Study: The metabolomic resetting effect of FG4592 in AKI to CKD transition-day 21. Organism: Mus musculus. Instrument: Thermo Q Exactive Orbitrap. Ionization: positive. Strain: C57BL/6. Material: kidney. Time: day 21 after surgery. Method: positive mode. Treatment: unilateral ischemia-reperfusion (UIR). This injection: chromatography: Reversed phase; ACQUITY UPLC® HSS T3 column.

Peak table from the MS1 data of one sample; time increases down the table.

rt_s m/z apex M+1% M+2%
403 185.1 2.5e5 - -
404 257.2 3.8e6 - -
404 132.1 3.3e6 12 6
404 385.3 2.2e6 - -
404 130.1 1.9e6 10 -
404 170.1 1.8e6 - -
404 160.1 1.8e6 14 -
404 126.1 8.1e5 - -
404 107.1 6.3e5 - -
404 178.1 4.7e5 - -
404 129.1 4.6e5 - -
404 188.1 3.8e5 - -
404 129.1 3.5e5 - -
404 322.0 3.1e5 - -
404 195.1 3.1e5 - -
404 172.2 2.8e5 - -
404 217.1 2.7e5 - -
404 243.1 2.3e5 - -
404 193.1 2.2e5 - -
405 157.0 3.5e6 12 -
405 119.1 2.6e6 15 -
405 200.0 2.4e6 - -
405 241.1 2.0e6 - -
405 200.0 1.8e6 - -
405 141.0 1.8e6 19 24
405 137.0 1.4e6 - -
405 116.1 1.3e6 - -
405 117.1 8.4e5 - -
405 119.1 5.3e5 - -
405 183.0 5.3e5 - -
405 204.0 4.9e5 - -
405 786.2 4.7e5 - -
405 249.1 4.1e5 - -
405 195.1 3.8e5 - -
405 165.0 3.7e5 - -
405 439.1 3.6e5 - -
405 187.1 3.5e5 - -
405 222.1 3.4e5 - -
407 137.0 2.9e6 - -
407 157.0 2.5e6 - -
407 113.0 1.7e6 - -
407 200.0 1.2e6 - -
407 144.1 5.7e5 - -
407 154.0 5.5e5 - -
407 338.1 4.8e5 - -
407 348.1 4.2e5 - -
407 84.1 2.8e5 - -
407 100.1 2.4e5 - -
407 535.6 2.3e5 - -
407 164.1 2.0e5 - -
408 155.0 1.8e6 - -
408 733.2 1.5e6 - -
408 733.4 8.9e5 - -
408 86.1 8.2e5 - -
408 145.1 8.2e5 - -
408 732.9 7.9e5 55 -
408 855.3 7.6e5 - -
408 854.9 6.3e5 - -
408 120.1 5.9e5 - -
408 733.5 5.7e5 - -
408 221.1 5.4e5 - -
408 627.8 4.5e5 - -
408 710.8 4.1e5 - -
408 641.5 3.8e5 40 -
408 628.0 3.8e5 - -
408 660.7 3.5e5 - -
408 133.1 3.3e5 - -
408 855.4 3.2e5 - -
408 538.4 2.8e5 - -
408 125.1 2.3e5 - -
410 709.8 3.9e6 6 -
410 710.2 3.2e6 - -
410 828.3 2.8e6 - -
410 828.1 2.5e6 16 -
410 621.4 2.4e6 - -
410 710.4 2.1e6 - -
410 621.2 2.0e6 20 -
410 828.4 1.9e6 - -
410 621.4 1.9e6 - -
410 827.9 1.9e6 22 -
410 828.6 1.4e6 - -
410 709.7 1.3e6 18 -
410 710.5 1.1e6 - -
410 621.1 1.0e6 39 -
410 827.8 9.7e5 42 -
410 679.1 9.5e5 - -
410 828.8 6.8e5 - -
410 120.1 5.4e5 - -
410 679.5 5.2e5 - -
410 855.1 5.0e5 - -
410 242.2 4.9e5 - -
410 791.9 4.8e5 - -
410 660.9 4.7e5 - -
410 792.1 4.5e5 - -
410 594.5 4.0e5 - -
410 660.8 3.9e5 - -
410 641.4 3.3e5 47 -
410 993.4 2.6e5 - -
410 792.6 2.5e5 - -
410 594.7 2.4e5 - -
410 678.8 2.4e5 - -
410 117.1 2.4e5 - -
410 770.7 2.3e5 - -
410 732.8 2.2e5 - -
410 993.7 2.0e5 - -
411 137.0 2.8e6 - -
411 127.0 1.4e6 - -
411 621.8 5.5e5 - -
411 710.6 5.5e5 - -
411 679.4 4.5e5 - -
411 156.0 4.0e5 - -
411 231.2 3.3e5 - -
411 791.7 2.7e5 - -
413 293.2 2.3e6 - -
413 114.1 1.6e6 6 -
413 585.4 1.2e6 - -
413 197.1 8.0e5 17 -
413 90.5 4.0e5 - -
413 129.1 3.4e5 - -
413 151.1 2.3e5 - -
413 157.0 2.1e5 - -
415 574.5 3.2e6 - -
415 456.8 2.1e6 - -
415 175.1 1.7e6 - -
415 264.2 8.8e5 - -
415 457.2 6.6e5 - -
415 570.8 6.5e5 - -
415 300.2 6.3e5 - -
415 283.2 5.9e5 - -
415 717.6 3.2e5 - -
415 99.5 2.3e5 - -
416 316.2 3.0e6 - -
416 137.1 2.5e5 - -
418 594.4 5.3e5 - -
418 594.1 5.2e5 - -
418 593.7 5.1e5 - -
418 594.2 5.1e5 - -
419 263.7 1.5e6 - -
419 263.9 9.0e5 - -
419 351.2 6.5e5 - -
419 526.4 5.7e5 - -
419 151.1 4.5e5 - -
419 225.1 3.9e5 - -
419 351.6 3.5e5 - -
419 594.4 2.5e5 - -
419 99.5 2.2e5 - -
421 158.1 1.8e6 - -
421 158.1 1.8e6 - -
421 123.1 1.5e6 - -
421 116.1 1.4e6 14 -
421 244.2 1.0e6 - -
421 145.0 1.0e6 - -
421 301.1 9.0e5 - -
421 224.1 7.5e5 - -
421 199.2 4.9e5 - -
421 281.2 4.8e5 - -
421 223.1 4.5e5 - -
421 129.1 3.3e5 - -
421 164.1 3.1e5 - -
421 93.1 2.6e5 - -
421 169.1 2.2e5 - -
422 759.0 2.1e6 - -
422 759.4 1.4e6 - -
422 948.5 1.2e6 - -
422 948.2 1.0e6 - -
422 948.7 9.5e5 - -
422 290.2 8.6e5 - -
422 758.6 7.7e5 57 -
422 290.5 5.0e5 - -
422 585.3 3.5e5 - -
422 585.0 3.5e5 - -
422 133.1 3.0e5 - -
422 584.8 2.4e5 - -
422 818.5 2.2e5 - -
422 701.8 2.0e5 - -
424 759.2 1.7e6 - -
424 702.0 2.2e5 - -
425 137.0 2.8e6 13 -
425 102.1 2.0e6 - -
425 166.1 1.1e6 - -
425 363.1 4.7e5 - -
425 155.2 3.0e5 - -
425 187.1 2.7e5 - -
425 141.1 2.1e5 - -
427 205.1 2.2e6 - -
427 144.1 1.0e6 - -
427 194.1 6.6e5 - -
427 181.1 6.2e5 - -
427 228.1 5.5e5 - -
427 222.1 3.4e5 - -
427 237.2 2.9e5 - -
427 142.1 2.2e5 - -
429 114.1 3.5e6 7 -
429 457.1 1.5e6 20 -
429 127.0 1.2e6 - -
429 411.2 6.7e5 - -
429 181.1 5.9e5 - -
429 223.1 4.9e5 - -
429 172.1 4.5e5 - -
429 154.1 4.1e5 - -
429 251.1 4.0e5 - -
429 298.2 3.4e5 - -
429 200.2 2.9e5 - -
429 253.1 2.9e5 - -
429 346.2 2.3e5 - -
430 180.1 1.6e6 10 -
430 120.1 1.0e6 - -
430 156.0 4.3e5 - -
430 188.1 2.1e5 - -
432 431.2 1.3e6 - -
432 431.0 1.1e6 - -
432 538.7 9.6e5 - -
432 128.1 7.8e5 - -
432 120.1 7.5e5 - -
432 114.1 5.1e5 - -
432 90.5 3.4e5 - -
432 129.1 3.2e5 - -
432 99.5 2.4e5 - -
432 117.1 2.3e5 - -
433 160.1 3.7e6 7 -
433 344.2 1.1e6 - -
433 254.1 8.6e5 - -
433 102.1 8.1e5 - -
433 224.1 6.5e5 - -
433 155.2 3.2e5 - -
433 288.7 2.6e5 - -
433 377.2 2.1e5 - -
435 194.1 7.3e5 - -
435 275.1 5.8e5 22 -
435 288.9 2.7e5 - -
436 140.1 7.5e5 - -
436 138.1 4.5e5 - -
436 146.1 3.9e5 - -
436 410.1 3.6e5 - -
436 99.0 2.9e5 - -
436 171.1 2.5e5 - -
436 182.1 2.3e5 - -
438 300.2 1.5e6 - -
438 599.4 1.1e6 - -
438 144.1 8.8e5 - -
438 294.1 7.2e5 - -
438 223.1 4.2e5 - -
438 132.1 4.0e5 - -
438 129.1 3.3e5 - -
438 133.1 2.6e5 - -
438 785.9 2.2e5 - -
438 185.1 2.0e5 - -
439 246.2 4.0e6 - -
439 104.1 1.2e6 - -
439 111.0 6.0e5 - -
439 169.1 2.4e5 - -
439 265.2 2.3e5 - -
441 222.1 1.3e6 - -
441 117.1 1.0e6 - -
441 128.1 9.6e5 - -
441 143.0 6.5e5 - -
441 174.1 4.3e5 - -
441 138.1 4.1e5 - -
441 206.1 3.3e5 - -
441 100.1 2.2e5 - -
442 83.1 4.1e6 - -
442 137.0 3.0e6 10 12
442 200.0 1.3e6 5 13
442 102.1 1.2e6 9 -
442 234.1 5.7e5 12 -
442 268.2 4.3e5 - -
442 129.1 3.4e5 - -
442 237.2 2.9e5 - -
442 152.1 2.3e5 - -
442 141.1 2.2e5 - -
444 102.1 1.9e6 6 -
444 101.1 1.7e6 - -
444 199.2 6.0e5 13 -
444 199.2 4.5e5 17 -
444 111.1 3.9e5 - -
444 208.1 3.1e5 - -
444 204.1 2.2e5 - -
446 171.1 2.0e6 10 -
446 127.0 1.2e6 - -
446 245.2 7.6e5 - -
446 234.1 6.9e5 10 -
446 126.1 6.6e5 - -
446 143.0 5.1e5 - -
446 172.1 4.1e5 - -
446 146.1 4.0e5 - -
446 151.1 3.8e5 - -
446 112.1 2.7e5 - -
447 223.2 9.4e5 - -
447 245.1 9.4e5 - -
447 268.2 8.7e5 - -
447 128.1 8.5e5 - -
447 194.1 6.4e5 - -
447 247.2 6.1e5 - -
447 217.1 6.1e5 14 -
447 151.1 4.3e5 - -
447 129.1 3.3e5 - -
447 119.1 2.7e5 - -
449 190.9 2.9e6 3 13
449 190.1 1.5e6 12 11
449 144.1 1.4e6 - -
449 187.0 1.1e6 - -
449 144.1 9.5e5 - -
449 107.1 4.4e5 - -
449 111.1 4.2e5 - -
449 186.1 4.0e5 - -
449 187.1 2.7e5 - -
449 157.0 2.6e5 - -
449 256.2 2.6e5 - -
450 190.9 3.2e6 3 29
450 188.9 3.1e6 - -
450 206.9 2.3e6 - -
450 208.9 2.2e6 - -
450 189.0 1.1e6 - -
450 166.1 8.3e5 - -
450 211.0 7.0e5 - -
450 199.2 4.2e5 18 -
450 173.0 3.6e5 - -
450 239.1 3.2e5 - -
450 112.0 2.6e5 - -
450 230.0 2.4e5 - -
452 132.1 4.1e6 - -
452 294.9 3.7e6 - -
452 300.7 2.6e6 - -
452 295.2 1.9e6 - -
452 123.1 1.4e6 - -
452 160.1 1.2e6 - -
452 124.0 7.8e5 - -
452 151.1 3.8e5 - -
452 138.1 3.8e5 - -
452 186.1 3.3e5 - -
452 211.1 2.8e5 - -
453 599.4 2.8e6 32 -
453 113.0 1.6e6 - -
453 160.1 7.7e5 - -
453 223.1 4.6e5 - -
453 114.1 4.5e5 - -
453 284.2 4.2e5 - -
453 284.5 2.3e5 - -
453 182.1 2.0e5 - -
455 205.1 2.1e6 13 4
455 199.2 5.1e5 - -
455 138.1 4.0e5 - -
455 146.1 3.6e5 - -
455 110.5 3.0e5 - -
455 191.1 2.8e5 - -
455 187.1 2.3e5 - -
456 174.0 2.5e6 3 -
456 144.1 8.6e5 - -
456 194.1 6.4e5 20 -
458 116.1 1.5e6 - -
458 224.1 7.6e5 - -
458 334.1 6.6e5 - -
458 134.1 6.2e5 - -
458 222.1 2.7e5 - -
458 99.5 2.5e5 - -
458 112.0 2.3e5 - -
459 147.0 8.1e5 16 17
459 144.1 7.9e5 - -
459 263.1 7.9e5 - -
459 278.2 3.7e5 - -
459 174.1 2.4e5 - -
461 171.1 1.9e6 12 -
461 120.1 5.9e5 - -
461 129.1 3.3e5 - -
461 128.0 2.6e5 - -
461 119.1 2.6e5 - -
462 190.0 1.6e6 - -
462 224.1 7.3e5 - -
462 144.1 5.3e5 - -
464 205.1 2.1e6 - -
464 289.2 1.7e6 - -
464 172.0 5.9e5 12 -
464 245.2 3.6e5 - -
464 171.1 2.9e5 - -
464 292.4 2.5e5 - -
464 99.1 2.3e5 - -
465 188.1 1.8e6 11 -
465 128.1 9.9e5 - -
465 130.1 5.7e5 - -
465 199.2 4.6e5 - -
465 111.1 4.3e5 - -
465 139.0 4.0e5 - -
465 146.1 3.4e5 - -
465 169.1 3.1e5 - -
465 340.2 3.0e5 - -
465 152.1 2.3e5 - -
465 169.1 2.2e5 - -
465 141.1 2.0e5 - -
467 292.2 3.3e5 - -
467 84.1 2.8e5 - -
467 328.2 2.0e5 - -
468 160.1 1.1e6 7 -
468 188.1 4.7e5 - -
468 171.1 3.6e5 - -
468 127.1 3.5e5 - -
468 90.5 3.4e5 - -
468 267.2 2.7e5 - -
468 284.2 2.7e5 - -
468 281.2 2.6e5 - -
470 132.1 4.0e6 7 4
